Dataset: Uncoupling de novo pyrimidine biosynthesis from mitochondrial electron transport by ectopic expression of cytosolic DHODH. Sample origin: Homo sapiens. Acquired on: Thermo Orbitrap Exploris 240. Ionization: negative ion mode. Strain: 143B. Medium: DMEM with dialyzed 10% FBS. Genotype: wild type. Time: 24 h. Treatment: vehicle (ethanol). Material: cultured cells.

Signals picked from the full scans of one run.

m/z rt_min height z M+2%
237.113 1.42 2.0e5 - -
396.086 1.43 5.2e5 - -
285.271 1.43 2.6e5 - -
395.065 1.43 2.1e5 - -
165.041 1.45 1.4e6 - -
242.176 1.45 1.1e6 - -
312.254 1.45 8.5e5 - -
243.172 1.45 5.6e5 - -
225.080 1.45 2.5e5 - -
556.325 1.45 2.5e5 - -
314.270 1.45 1.8e5 - -
166.041 1.45 1.6e5 - -
85.030 1.46 4.3e5 - -
213.077 1.46 1.6e5 - -
153.092 1.48 2.5e5 - -
340.184 1.48 1.8e5 - -
328.249 1.49 6.2e5 - -
199.098 1.49 2.3e5 - -
239.093 1.49 1.7e5 - -
448.306 1.49 1.6e5 - -
154.087 1.49 1.4e5 - -
171.103 1.51 1.7e6 1 -
228.161 1.51 7.5e5 - -
185.118 1.51 3.6e5 - -
209.013 1.51 2.9e5 - -
225.113 1.51 2.2e5 - -
229.156 1.53 4.9e5 - -
224.129 1.53 4.3e5 - -
187.007 1.53 3.5e5 - -
330.265 1.53 2.3e5 - -
197.082 1.53 1.9e5 - -
169.124 1.53 1.9e5 - -
183.103 1.56 6.4e5 - -
157.087 1.56 5.4e5 - -
200.129 1.56 4.4e5 - -
173.118 1.56 4.1e5 - -
115.077 1.56 3.6e5 - -
89.043 1.56 3.0e5 - -
169.098 1.56 3.0e5 - -
190.054 1.57 1.4e6 - -
